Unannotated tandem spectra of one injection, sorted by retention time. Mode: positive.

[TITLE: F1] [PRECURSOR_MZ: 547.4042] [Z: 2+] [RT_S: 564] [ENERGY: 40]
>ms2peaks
473.1976 (I=100)
455.1870 (I=39)
407.2749 (I=37)
136.9312 (I=31)
154.9417 (I=27)
319.1940 (I=26)
240.0997 (I=22)
210.9680 (I=22)
407.7765 (I=18)
337.2043 (I=17)
313.2049 (I=15)
228.9786 (I=15)
184.0737 (I=13)
474.2016 (I=13)
172.9525 (I=12)
192.9574 (I=9)
267.6471 (I=9)
129.5246 (I=9)
157.5376 (I=7)
487.2130 (I=7)
268.2635 (I=7)
86.0969 (I=7)

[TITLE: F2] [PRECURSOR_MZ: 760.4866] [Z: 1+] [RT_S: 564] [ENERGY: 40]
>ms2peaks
184.0734 (I=100)
86.0970 (I=20)
125.0000 (I=17)
167.9799 (I=4)
60.0816 (I=4)
124.9378 (I=4)
185.0770 (I=2)
98.9847 (I=2)
71.0735 (I=2)
104.1074 (I=2)
185.9908 (I=1)
461.2025 (I=1)

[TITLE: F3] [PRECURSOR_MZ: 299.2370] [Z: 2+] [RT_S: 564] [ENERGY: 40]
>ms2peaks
299.2365 (I=100)
168.6140 (I=69)
159.6087 (I=68)
160.1105 (I=10)
169.1158 (I=9)
175.6220 (I=8)
55.0550 (I=6)
69.0705 (I=4)
56.9655 (I=4)
177.6193 (I=3)
240.1264 (I=3)
214.1107 (I=3)
140.5826 (I=3)
180.1220 (I=2)
238.1116 (I=2)
226.1115 (I=2)
184.0647 (I=2)
133.5753 (I=1)
81.0702 (I=1)
176.1234 (I=1)
214.1368 (I=1)
129.5720 (I=1)

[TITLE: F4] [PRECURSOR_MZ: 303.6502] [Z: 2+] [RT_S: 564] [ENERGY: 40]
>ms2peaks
216.0470 (I=100)
221.6585 (I=52)
300.9713 (I=47)
221.6806 (I=46)
216.0140 (I=37)

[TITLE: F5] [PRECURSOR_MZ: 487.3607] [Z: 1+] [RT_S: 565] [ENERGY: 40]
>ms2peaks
487.3606 (I=100)
473.1976 (I=22)
136.9311 (I=13)
455.1873 (I=13)
154.9417 (I=12)
210.9681 (I=8)
172.9525 (I=6)
228.9784 (I=5)
319.1944 (I=5)
337.2043 (I=3)
474.2023 (I=3)
192.9578 (I=2)
90.9772 (I=2)
350.8892 (I=2)
118.9208 (I=2)
213.8724 (I=1)
456.1906 (I=1)
213.9117 (I=1)
288.9222 (I=1)
190.9637 (I=1)
305.1570 (I=1)
399.1617 (I=1)

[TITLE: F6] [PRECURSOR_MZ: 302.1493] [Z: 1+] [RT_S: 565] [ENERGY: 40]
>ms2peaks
213.9426 (I=100)
213.9691 (I=52)

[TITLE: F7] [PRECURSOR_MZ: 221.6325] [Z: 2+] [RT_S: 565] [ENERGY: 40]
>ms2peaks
95.0860 (I=100)
81.0704 (I=83)
109.1015 (I=57)
67.0549 (I=44)
90.9771 (I=34)
58.0659 (I=25)
123.1169 (I=24)
213.5588 (I=16)
121.1013 (I=15)
203.1798 (I=15)
69.0706 (I=11)
79.0548 (I=10)
137.1325 (I=10)
93.0704 (I=10)
147.1170 (I=9)
133.1013 (I=8)
107.0859 (I=8)
55.0549 (I=7)
83.0862 (I=7)
96.0891 (I=6)
119.0857 (I=6)
135.1171 (I=6)

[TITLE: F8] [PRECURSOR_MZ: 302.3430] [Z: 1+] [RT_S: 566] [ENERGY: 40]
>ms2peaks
216.0650 (I=100)

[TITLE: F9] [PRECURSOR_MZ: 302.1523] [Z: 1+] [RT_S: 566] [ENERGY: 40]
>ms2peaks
214.5559 (I=100)

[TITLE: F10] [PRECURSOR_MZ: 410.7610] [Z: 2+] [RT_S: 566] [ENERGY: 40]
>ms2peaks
319.1945 (I=100)
502.3293 (I=74)
337.2050 (I=72)
86.0956 (I=39)
83.0848 (I=23)
503.3328 (I=19)
320.1983 (I=17)
163.0155 (I=16)
125.0000 (I=14)
338.2089 (I=12)
97.0638 (I=11)
351.2202 (I=10)
109.0636 (I=9)
81.0692 (I=8)
69.0694 (I=7)
504.3411 (I=7)
184.0735 (I=6)
339.2211 (I=6)
67.0538 (I=5)
270.6418 (I=5)
95.0845 (I=5)
71.0724 (I=5)

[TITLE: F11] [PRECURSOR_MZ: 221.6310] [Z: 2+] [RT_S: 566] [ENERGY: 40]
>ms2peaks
95.0860 (I=100)
81.0704 (I=86)
109.1015 (I=56)
90.9771 (I=42)
67.0549 (I=39)
58.0659 (I=27)
123.1170 (I=25)
203.1797 (I=16)
121.1013 (I=16)
137.1326 (I=11)
107.0859 (I=11)
93.0703 (I=10)
69.0706 (I=10)
147.1169 (I=9)
79.0548 (I=9)
133.1013 (I=8)
55.0550 (I=8)
135.1167 (I=8)
83.0862 (I=7)
96.0893 (I=6)
119.0857 (I=6)
82.0737 (I=5)

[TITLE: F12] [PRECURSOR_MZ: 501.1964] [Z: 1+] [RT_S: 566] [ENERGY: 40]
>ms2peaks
501.1971 (I=100)
164.9302 (I=64)
198.9745 (I=30)
220.9563 (I=25)
461.2042 (I=23)
62.9825 (I=22)
238.9667 (I=6)
124.9378 (I=6)
215.2675 (I=5)
90.9772 (I=5)
148.9351 (I=5)
303.2494 (I=2)
119.0083 (I=2)
220.9349 (I=2)
325.2119 (I=2)
462.2081 (I=1)
300.9773 (I=1)
262.0587 (I=1)
198.9958 (I=1)
86.0966 (I=1)
190.9457 (I=1)
458.2374 (I=1)

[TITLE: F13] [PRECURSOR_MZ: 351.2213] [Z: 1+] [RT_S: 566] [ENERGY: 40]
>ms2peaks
319.1925 (I=100)
337.2017 (I=68)
56.9655 (I=18)
320.1974 (I=11)
324.2206 (I=9)
338.2072 (I=7)
351.2200 (I=6)
84.9603 (I=5)
110.9756 (I=5)
71.9525 (I=4)
323.2448 (I=4)
90.9772 (I=3)
128.9861 (I=3)
335.2101 (I=3)
97.9680 (I=3)
336.2204 (I=3)
300.9637 (I=2)
317.2014 (I=2)
322.2054 (I=2)
282.9031 (I=2)
109.9915 (I=2)
128.0017 (I=2)

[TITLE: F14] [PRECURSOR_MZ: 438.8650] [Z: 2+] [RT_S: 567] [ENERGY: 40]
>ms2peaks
319.1944 (I=100)
299.2370 (I=79)
337.2049 (I=64)
168.6142 (I=44)
393.2311 (I=42)
159.6089 (I=37)
299.7387 (I=25)
160.1106 (I=7)
169.1161 (I=6)
175.6219 (I=6)
351.2208 (I=5)
177.6196 (I=3)
217.5825 (I=3)
302.2464 (I=2)
69.0705 (I=2)
180.1226 (I=2)
360.2204 (I=1)
319.7502 (I=1)
90.9770 (I=1)
140.5830 (I=1)
300.2385 (I=1)
128.9857 (I=1)

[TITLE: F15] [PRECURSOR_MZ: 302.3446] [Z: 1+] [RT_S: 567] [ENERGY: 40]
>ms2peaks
216.0736 (I=100)
216.0933 (I=29)
216.0449 (I=22)

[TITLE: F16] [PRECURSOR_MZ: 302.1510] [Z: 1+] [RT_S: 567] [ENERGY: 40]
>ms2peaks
215.7872 (I=100)

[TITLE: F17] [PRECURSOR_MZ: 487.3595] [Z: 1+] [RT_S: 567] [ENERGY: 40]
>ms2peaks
487.3611 (I=100)
473.1972 (I=15)
136.9311 (I=8)
154.9418 (I=8)
455.1876 (I=8)
210.9682 (I=5)
172.9527 (I=4)
228.9783 (I=4)
319.1948 (I=3)
90.9772 (I=2)
337.2049 (I=2)
216.9439 (I=2)
350.8885 (I=2)
474.2005 (I=2)
288.9216 (I=1)
192.9589 (I=1)
305.1582 (I=1)
118.9207 (I=1)
220.9359 (I=1)
216.9170 (I=1)
300.9664 (I=1)
473.1210 (I=1)

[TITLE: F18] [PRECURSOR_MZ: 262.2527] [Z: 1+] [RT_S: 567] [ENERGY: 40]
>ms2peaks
95.0858 (I=100)
81.0703 (I=100)
67.0548 (I=74)
109.1013 (I=57)
245.2263 (I=33)
123.1169 (I=26)
93.0703 (I=22)
79.0548 (I=17)
121.1013 (I=16)
107.0858 (I=15)
133.1012 (I=15)
137.1324 (I=13)
69.0705 (I=13)
91.0547 (I=12)
147.1168 (I=12)
135.1168 (I=11)
105.0702 (I=11)
83.0861 (I=11)
262.2528 (I=11)
119.0857 (I=11)
55.0550 (I=11)
149.1325 (I=10)

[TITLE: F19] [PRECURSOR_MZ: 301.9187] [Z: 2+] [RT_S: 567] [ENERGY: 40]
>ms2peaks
214.0564 (I=100)
62.4208 (I=14)

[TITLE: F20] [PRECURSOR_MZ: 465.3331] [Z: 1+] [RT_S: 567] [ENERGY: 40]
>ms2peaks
465.3384 (I=100)
433.3456 (I=7)
214.1340 (I=6)
214.1603 (I=3)
391.1750 (I=2)
300.9715 (I=2)
300.9368 (I=1)
66.0934 (I=1)
445.3589 (I=1)
188.0385 (I=1)
64.9782 (I=1)

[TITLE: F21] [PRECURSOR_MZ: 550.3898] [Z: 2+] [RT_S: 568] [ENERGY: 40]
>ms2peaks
319.1944 (I=100)
337.2047 (I=80)
502.3284 (I=76)
374.2576 (I=55)
86.0971 (I=33)
213.5234 (I=17)
410.7615 (I=16)
503.3330 (I=15)
320.1976 (I=14)
125.0001 (I=11)
351.2188 (I=10)
81.0704 (I=9)
163.0156 (I=9)
338.2086 (I=9)
95.0858 (I=8)
197.1200 (I=8)
131.0017 (I=7)
213.5628 (I=7)
184.0740 (I=7)
149.0121 (I=6)
443.2566 (I=5)
104.1073 (I=5)

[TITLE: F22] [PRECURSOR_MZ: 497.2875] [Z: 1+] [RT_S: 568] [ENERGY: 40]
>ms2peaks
184.0734 (I=100)
185.0770 (I=27)
86.0970 (I=19)
125.0000 (I=18)
87.1002 (I=5)
60.0816 (I=4)
104.1074 (I=3)
437.2040 (I=3)
126.0037 (I=2)
479.3318 (I=2)
98.9846 (I=2)
300.9538 (I=1)
71.0736 (I=1)

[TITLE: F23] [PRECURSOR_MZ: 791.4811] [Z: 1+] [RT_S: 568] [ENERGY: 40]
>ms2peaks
198.9744 (I=100)
791.4800 (I=49)
124.9377 (I=8)
216.9854 (I=6)
176.9926 (I=5)
195.0030 (I=5)
461.2056 (I=4)
300.9773 (I=3)
437.2029 (I=3)
216.0731 (I=2)
216.0937 (I=2)
325.2106 (I=2)
216.0531 (I=2)
142.9474 (I=1)
301.2110 (I=1)
300.9315 (I=1)
81.0702 (I=1)
67.0545 (I=1)
535.2416 (I=1)
513.2555 (I=1)

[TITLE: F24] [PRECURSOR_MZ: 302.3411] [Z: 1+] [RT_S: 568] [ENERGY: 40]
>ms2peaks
284.2999 (I=100)
234.7980 (I=93)

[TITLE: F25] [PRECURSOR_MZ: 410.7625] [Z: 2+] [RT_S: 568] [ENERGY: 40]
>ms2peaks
319.1945 (I=100)
502.3293 (I=75)
337.2049 (I=69)
86.0951 (I=34)
320.1979 (I=18)
503.3331 (I=17)
83.0842 (I=15)
163.0157 (I=14)
124.9979 (I=13)
338.2083 (I=12)
351.2205 (I=10)
97.0632 (I=9)
109.0629 (I=8)
81.0686 (I=7)
86.1017 (I=7)
69.0688 (I=6)
184.0736 (I=6)
180.9584 (I=6)
270.6417 (I=5)
504.3403 (I=5)
300.9651 (I=5)
95.0840 (I=5)

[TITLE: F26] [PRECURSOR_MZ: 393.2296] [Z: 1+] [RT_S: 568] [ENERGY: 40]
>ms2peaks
319.1941 (I=100)
337.2047 (I=70)
56.9648 (I=15)
351.2202 (I=8)
393.2295 (I=6)
320.1978 (I=5)
214.0276 (I=5)
338.2083 (I=5)
110.9755 (I=4)
71.9516 (I=3)
128.9859 (I=3)
360.2207 (I=3)
98.9757 (I=2)
97.9679 (I=2)
239.0953 (I=2)
171.0329 (I=2)
325.2019 (I=1)
355.2148 (I=1)
137.0262 (I=1)
112.9901 (I=1)
143.0002 (I=1)

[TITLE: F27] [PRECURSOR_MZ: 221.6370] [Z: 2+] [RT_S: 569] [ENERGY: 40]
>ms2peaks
95.0859 (I=100)
81.0704 (I=81)
90.9771 (I=52)
58.0659 (I=52)
109.1015 (I=51)
67.0549 (I=41)
123.1172 (I=21)
203.1794 (I=18)
121.1013 (I=17)
107.0858 (I=11)
93.0703 (I=11)
69.0705 (I=11)
137.1327 (I=10)
79.0549 (I=10)
147.1167 (I=9)
133.1008 (I=8)
135.1165 (I=8)
55.0550 (I=7)
83.0862 (I=7)
138.0916 (I=7)
151.1478 (I=7)
96.0881 (I=6)

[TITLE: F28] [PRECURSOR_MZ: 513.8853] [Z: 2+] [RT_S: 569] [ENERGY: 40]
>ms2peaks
374.2578 (I=100)
374.7594 (I=35)
319.1946 (I=27)
131.0017 (I=18)
337.2051 (I=18)
149.0123 (I=14)
197.1197 (I=11)
81.0705 (I=9)
95.0860 (I=8)
320.1975 (I=4)
109.1016 (I=3)
377.2672 (I=3)
336.7476 (I=3)
214.1198 (I=3)
375.2615 (I=3)
214.0937 (I=3)
197.6213 (I=3)
93.0705 (I=2)
338.2080 (I=2)
79.0549 (I=2)
123.1169 (I=2)
263.2381 (I=2)

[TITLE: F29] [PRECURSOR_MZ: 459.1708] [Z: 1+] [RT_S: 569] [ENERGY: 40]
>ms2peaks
323.1955 (I=100)
146.9817 (I=21)
90.9771 (I=12)
313.2737 (I=9)
324.1991 (I=7)
57.0706 (I=5)
391.1833 (I=5)
71.0862 (I=3)
95.0861 (I=2)
85.1017 (I=2)
81.0705 (I=2)
57.0343 (I=2)
214.1065 (I=1)
83.0861 (I=1)
69.0706 (I=1)
67.0549 (I=1)

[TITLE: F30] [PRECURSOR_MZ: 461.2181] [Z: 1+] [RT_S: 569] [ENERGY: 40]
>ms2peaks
387.1814 (I=100)
198.9891 (I=39)
325.2020 (I=7)
124.9374 (I=5)
166.9624 (I=5)
388.1843 (I=5)
97.0266 (I=3)
415.2139 (I=3)
429.0886 (I=2)
91.0576 (I=2)
73.0472 (I=2)
359.0271 (I=2)
323.1962 (I=2)
300.9465 (I=2)
167.0557 (I=2)
180.9793 (I=2)
337.2048 (I=2)
319.1924 (I=1)
124.9521 (I=1)
184.9737 (I=1)
196.9736 (I=1)
146.9817 (I=1)

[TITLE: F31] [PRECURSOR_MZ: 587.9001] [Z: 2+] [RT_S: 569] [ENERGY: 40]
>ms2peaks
319.1945 (I=100)
502.3292 (I=94)
337.2050 (I=75)
86.0970 (I=29)
410.7621 (I=26)
503.3327 (I=15)
125.0001 (I=12)
320.1982 (I=12)
163.0156 (I=11)
351.2205 (I=10)
338.2085 (I=9)
411.2637 (I=8)
443.2557 (I=6)
184.0740 (I=5)
519.3270 (I=5)
95.0862 (I=4)
180.9579 (I=4)
213.3592 (I=3)
270.6423 (I=3)
104.1076 (I=3)
360.2208 (I=3)
213.3960 (I=3)

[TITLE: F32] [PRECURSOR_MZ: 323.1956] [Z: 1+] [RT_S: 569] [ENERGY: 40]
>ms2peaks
323.1956 (I=100)
214.9633 (I=2)
214.9861 (I=1)
300.9646 (I=1)

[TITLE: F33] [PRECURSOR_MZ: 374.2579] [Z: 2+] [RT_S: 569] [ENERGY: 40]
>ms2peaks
374.2574 (I=100)
319.1942 (I=35)
131.0016 (I=28)
337.2047 (I=18)
149.0121 (I=17)
197.1193 (I=15)
81.0704 (I=14)
67.0549 (I=13)
95.0859 (I=11)
56.9655 (I=7)
243.1433 (I=6)
320.1979 (I=5)
69.0706 (I=5)
109.1013 (I=4)
93.0704 (I=4)
213.6981 (I=4)
55.0549 (I=4)
337.2717 (I=4)
112.9912 (I=3)
79.0548 (I=3)
393.2309 (I=3)
83.0860 (I=3)

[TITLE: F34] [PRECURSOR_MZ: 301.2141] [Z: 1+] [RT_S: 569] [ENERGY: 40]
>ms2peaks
215.0464 (I=100)
215.0732 (I=90)
131.0191 (I=87)
113.0087 (I=21)
77.0090 (I=18)
81.0700 (I=16)
57.9832 (I=14)
64.0521 (I=13)

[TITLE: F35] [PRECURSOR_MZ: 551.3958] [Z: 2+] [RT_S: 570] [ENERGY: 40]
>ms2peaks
374.2577 (I=100)
374.7594 (I=32)
319.1944 (I=27)
131.0017 (I=17)
337.2049 (I=15)
197.1195 (I=14)
149.0122 (I=10)
81.0705 (I=8)
95.0860 (I=7)
320.1977 (I=3)
109.1016 (I=3)
375.2617 (I=3)
93.0704 (I=3)
214.7553 (I=3)
197.6214 (I=2)
214.7294 (I=2)
123.1171 (I=2)
263.2357 (I=2)
83.0862 (I=2)
79.0547 (I=2)
112.9915 (I=2)
112.0285 (I=2)

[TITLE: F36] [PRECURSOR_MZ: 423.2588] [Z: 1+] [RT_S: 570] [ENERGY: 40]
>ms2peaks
161.0294 (I=100)
321.2272 (I=79)
133.0345 (I=43)
303.2166 (I=27)
423.2583 (I=23)
377.2532 (I=20)
339.2378 (I=12)
335.2428 (I=8)
322.2296 (I=8)
151.0450 (I=6)
131.0190 (I=5)
103.0242 (I=5)
162.0308 (I=5)
115.0241 (I=4)
85.0139 (I=4)
304.2202 (I=3)
179.0398 (I=3)
143.0186 (I=3)
378.2548 (I=2)
344.2429 (I=2)
147.0500 (I=2)
405.2484 (I=2)

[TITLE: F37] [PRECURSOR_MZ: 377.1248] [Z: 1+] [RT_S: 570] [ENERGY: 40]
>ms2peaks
300.9788 (I=100)

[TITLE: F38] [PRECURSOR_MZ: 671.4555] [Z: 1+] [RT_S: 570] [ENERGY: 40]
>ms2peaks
317.1785 (I=100)
319.1946 (I=29)
337.2050 (I=20)
335.1895 (I=16)
393.2313 (I=12)
56.9656 (I=10)
318.1821 (I=4)
110.9755 (I=4)
671.4527 (I=3)
349.2053 (I=2)
128.9863 (I=2)
300.9524 (I=2)
71.9525 (I=2)
97.9679 (I=2)
351.2235 (I=2)
239.0956 (I=1)
227.0954 (I=1)
358.2056 (I=1)

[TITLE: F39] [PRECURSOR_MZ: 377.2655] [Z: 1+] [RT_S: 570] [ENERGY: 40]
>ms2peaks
377.2659 (I=100)
214.9163 (I=1)

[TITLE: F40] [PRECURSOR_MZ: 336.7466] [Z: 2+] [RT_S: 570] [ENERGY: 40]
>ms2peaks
81.0705 (I=100)
95.0860 (I=100)
67.0549 (I=77)
109.1015 (I=51)
69.0706 (I=47)
83.0861 (I=38)
55.0550 (I=37)
57.0343 (I=29)
263.2369 (I=27)
123.1171 (I=26)
93.0704 (I=24)
97.1016 (I=21)
121.1015 (I=20)
107.0859 (I=17)
79.0548 (I=15)
245.2262 (I=15)
91.0548 (I=13)
133.1009 (I=13)
119.0857 (I=12)
137.1323 (I=11)
319.1936 (I=11)
105.0702 (I=11)

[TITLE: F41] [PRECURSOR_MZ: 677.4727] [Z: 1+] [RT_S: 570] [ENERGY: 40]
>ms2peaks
323.1958 (I=100)
603.4164 (I=5)
300.9811 (I=4)
377.2652 (I=4)
324.1991 (I=4)
361.1809 (I=2)
365.1927 (I=2)
176.0237 (I=2)
60.0746 (I=2)

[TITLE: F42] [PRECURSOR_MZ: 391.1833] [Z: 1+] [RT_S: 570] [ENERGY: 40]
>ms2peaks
323.1958 (I=100)
324.1991 (I=5)
90.9772 (I=4)
300.9639 (I=1)

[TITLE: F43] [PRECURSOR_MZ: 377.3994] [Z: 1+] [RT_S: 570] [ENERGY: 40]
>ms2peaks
213.8379 (I=100)
300.9778 (I=22)

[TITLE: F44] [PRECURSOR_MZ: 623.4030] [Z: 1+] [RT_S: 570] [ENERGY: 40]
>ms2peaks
323.1957 (I=100)
324.1987 (I=5)
320.1977 (I=2)
300.9431 (I=1)
319.1934 (I=1)
338.2078 (I=1)

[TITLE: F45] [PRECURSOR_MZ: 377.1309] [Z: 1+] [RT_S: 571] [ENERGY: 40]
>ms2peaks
213.6344 (I=100)
300.9753 (I=22)

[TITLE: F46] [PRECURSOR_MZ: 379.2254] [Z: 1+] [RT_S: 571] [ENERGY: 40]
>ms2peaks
215.0787 (I=100)
300.9786 (I=17)
215.0541 (I=15)

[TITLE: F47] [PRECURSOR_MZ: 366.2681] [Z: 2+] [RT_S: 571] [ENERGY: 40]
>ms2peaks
321.2277 (I=100)
81.0705 (I=71)
275.2370 (I=64)
95.0860 (I=63)
67.0550 (I=61)
303.2173 (I=47)
366.2705 (I=40)
69.0706 (I=32)
213.6456 (I=32)
109.1015 (I=28)
93.0704 (I=26)
395.2645 (I=24)
235.1544 (I=24)
322.2291 (I=24)
107.0861 (I=24)
55.0551 (I=23)
83.0861 (I=21)
121.1015 (I=18)
79.0548 (I=16)
97.1017 (I=15)
135.1170 (I=15)
207.0715 (I=15)

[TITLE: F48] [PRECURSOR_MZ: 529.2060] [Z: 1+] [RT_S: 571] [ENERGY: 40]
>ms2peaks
461.2185 (I=100)
387.1821 (I=44)
455.1690 (I=34)
90.9772 (I=27)
198.9745 (I=26)
325.2115 (I=22)
198.9902 (I=17)
427.1750 (I=12)
529.2048 (I=11)
300.9783 (I=7)
266.9759 (I=6)
124.9373 (I=5)
319.1945 (I=4)
437.2026 (I=3)
462.2198 (I=3)
88.9978 (I=3)
415.2119 (I=3)
166.9632 (I=2)
124.9520 (I=2)
385.2014 (I=2)
461.2816 (I=2)
97.0264 (I=2)

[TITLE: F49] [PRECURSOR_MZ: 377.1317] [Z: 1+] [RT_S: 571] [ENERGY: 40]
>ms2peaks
215.3035 (I=100)
300.9720 (I=28)

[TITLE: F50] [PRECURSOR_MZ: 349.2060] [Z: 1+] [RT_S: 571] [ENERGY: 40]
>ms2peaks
317.1786 (I=100)
335.1893 (I=18)
318.1800 (I=10)
56.9643 (I=7)
179.1432 (I=6)
110.9738 (I=5)
336.2271 (I=4)
321.2470 (I=3)
128.9842 (I=3)
56.9679 (I=2)
213.8675 (I=2)
97.9662 (I=2)
71.9510 (I=2)
213.8940 (I=2)
123.0803 (I=1)
227.0948 (I=1)
143.0020 (I=1)
171.0315 (I=1)

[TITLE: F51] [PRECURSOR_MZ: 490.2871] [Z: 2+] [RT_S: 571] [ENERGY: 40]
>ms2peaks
490.2862 (I=100)
350.1666 (I=62)
319.1944 (I=41)
337.2049 (I=31)
350.6683 (I=18)
98.9757 (I=9)
170.9966 (I=7)
81.0705 (I=7)
95.0859 (I=7)
85.0289 (I=7)
158.9964 (I=7)
97.0287 (I=7)
320.1972 (I=6)
337.2719 (I=6)
110.9757 (I=6)
338.2075 (I=5)
91.0396 (I=5)
73.0289 (I=5)
69.0706 (I=4)
219.0511 (I=4)
219.0180 (I=3)
131.0014 (I=3)

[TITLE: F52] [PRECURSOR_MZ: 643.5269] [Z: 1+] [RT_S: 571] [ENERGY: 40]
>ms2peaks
643.5268 (I=100)
216.2021 (I=8)
569.3846 (I=7)
381.1904 (I=3)
300.9674 (I=3)
216.2273 (I=2)
226.8619 (I=1)
127.9739 (I=1)
117.9309 (I=1)
121.0929 (I=1)
306.6785 (I=1)
570.3866 (I=1)

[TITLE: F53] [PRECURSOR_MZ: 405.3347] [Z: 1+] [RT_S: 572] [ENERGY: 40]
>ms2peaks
405.3368 (I=100)
300.9680 (I=10)
200.9534 (I=5)
64.9780 (I=5)
332.1748 (I=4)
373.2621 (I=2)
321.2273 (I=2)
81.0705 (I=1)
258.1082 (I=1)
59.9152 (I=1)
84.9592 (I=1)

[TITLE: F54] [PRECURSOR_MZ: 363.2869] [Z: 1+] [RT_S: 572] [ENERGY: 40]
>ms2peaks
336.2208 (I=100)
363.2879 (I=61)
318.2105 (I=42)
90.9785 (I=33)
84.9616 (I=28)
158.9641 (I=20)
226.9517 (I=13)
334.2057 (I=13)
316.1949 (I=9)
56.9667 (I=5)
317.1783 (I=5)
300.9795 (I=4)
109.9918 (I=4)
314.1805 (I=3)
128.0018 (I=3)
238.1112 (I=3)
332.1880 (I=3)
285.1749 (I=3)
96.9854 (I=3)
98.9772 (I=2)
354.2316 (I=2)
240.1285 (I=2)

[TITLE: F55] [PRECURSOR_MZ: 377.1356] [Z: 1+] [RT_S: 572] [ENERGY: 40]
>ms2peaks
213.5065 (I=100)
300.9686 (I=28)
213.4818 (I=13)

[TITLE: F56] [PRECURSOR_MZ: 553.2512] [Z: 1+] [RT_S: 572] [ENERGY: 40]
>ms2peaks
198.9744 (I=100)
461.2037 (I=95)
553.2500 (I=80)
124.9377 (I=12)
217.0808 (I=7)
462.2021 (I=5)
375.2594 (I=4)
142.9382 (I=4)
376.2558 (I=4)
374.7599 (I=4)
375.7599 (I=3)
67.0548 (I=2)
216.9853 (I=2)
300.9745 (I=2)
535.2408 (I=2)
217.1070 (I=2)
81.0702 (I=2)
149.0125 (I=2)
95.0857 (I=2)
320.1959 (I=2)
461.2614 (I=2)
319.1915 (I=1)

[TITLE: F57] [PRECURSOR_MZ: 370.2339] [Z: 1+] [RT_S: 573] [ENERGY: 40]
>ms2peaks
90.9772 (I=100)
302.2457 (I=94)
73.0475 (I=40)
91.0580 (I=37)
285.0106 (I=30)
355.0699 (I=29)
268.9775 (I=16)
107.0525 (I=12)
303.2478 (I=11)
300.9512 (I=8)
55.0550 (I=5)
338.2775 (I=5)
69.0706 (I=5)
300.9958 (I=5)
95.0861 (I=4)
89.0601 (I=4)
67.0546 (I=4)
83.0861 (I=4)
133.0860 (I=4)
266.9977 (I=4)
123.1172 (I=3)

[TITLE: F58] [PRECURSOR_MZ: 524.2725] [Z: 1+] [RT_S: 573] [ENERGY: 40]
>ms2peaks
463.2196 (I=100)
524.2723 (I=99)
167.9799 (I=41)
124.9377 (I=33)
184.0736 (I=22)
185.0772 (I=8)
62.9825 (I=7)
185.9904 (I=5)
214.1198 (I=5)
186.0778 (I=5)
86.0970 (I=5)
125.0000 (I=4)
142.9483 (I=4)
464.2230 (I=3)
214.0941 (I=2)
481.2314 (I=1)
300.9503 (I=1)
87.1003 (I=1)
198.9752 (I=1)
60.0815 (I=1)
104.1072 (I=1)
180.9641 (I=1)

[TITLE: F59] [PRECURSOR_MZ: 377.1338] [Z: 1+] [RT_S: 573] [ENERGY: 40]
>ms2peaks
216.5672 (I=100)
300.9699 (I=28)
186.9435 (I=12)

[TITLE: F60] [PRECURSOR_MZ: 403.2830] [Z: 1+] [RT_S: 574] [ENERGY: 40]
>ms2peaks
371.2553 (I=100)
213.7728 (I=14)
372.2599 (I=12)
90.9771 (I=10)
321.2274 (I=9)
86.0970 (I=3)
303.2170 (I=3)
273.1805 (I=3)
331.1725 (I=3)
322.2299 (I=2)
163.0162 (I=2)
339.2380 (I=2)
300.9451 (I=2)
300.9852 (I=2)
323.2261 (I=1)
125.0000 (I=1)
220.9356 (I=1)
69.0707 (I=1)
62.9825 (I=1)

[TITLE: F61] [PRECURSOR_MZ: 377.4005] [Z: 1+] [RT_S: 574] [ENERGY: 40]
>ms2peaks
216.8339 (I=100)
216.8073 (I=65)
300.9812 (I=24)
300.9487 (I=24)

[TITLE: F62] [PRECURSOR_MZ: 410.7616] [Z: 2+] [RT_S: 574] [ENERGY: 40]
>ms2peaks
319.1945 (I=100)
502.3292 (I=73)
337.2049 (I=69)
86.0970 (I=39)
503.3326 (I=18)
320.1982 (I=15)
125.0000 (I=15)
163.0157 (I=14)
338.2084 (I=11)
351.2204 (I=9)
71.0736 (I=7)
81.0706 (I=7)
184.0734 (I=6)
95.0860 (I=6)
67.0550 (I=5)
504.3424 (I=5)
180.9576 (I=4)
83.0862 (I=4)
339.2213 (I=4)
198.9682 (I=4)
443.2563 (I=4)
270.6416 (I=3)

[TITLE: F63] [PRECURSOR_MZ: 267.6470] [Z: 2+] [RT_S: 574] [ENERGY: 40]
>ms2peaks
157.5376 (I=100)
267.6472 (I=88)
148.5322 (I=74)
69.0706 (I=71)
83.0861 (I=70)
129.5245 (I=67)
97.1016 (I=67)
233.2266 (I=63)
251.2370 (I=62)
57.0707 (I=55)
184.0735 (I=54)
104.1074 (I=44)
95.0861 (I=37)
55.0550 (I=35)
71.0862 (I=34)
112.9913 (I=34)
81.0705 (I=33)
138.5297 (I=32)
135.1169 (I=28)
114.0916 (I=25)
111.1171 (I=24)
100.0762 (I=23)

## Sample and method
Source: Triticum aestivum
MS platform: Thermo Q Exactive HF-X Orbitrap
Material: grain
Extract: 80% methanol
Method: positive polarity, C18
Strain: Zhoumai 22
This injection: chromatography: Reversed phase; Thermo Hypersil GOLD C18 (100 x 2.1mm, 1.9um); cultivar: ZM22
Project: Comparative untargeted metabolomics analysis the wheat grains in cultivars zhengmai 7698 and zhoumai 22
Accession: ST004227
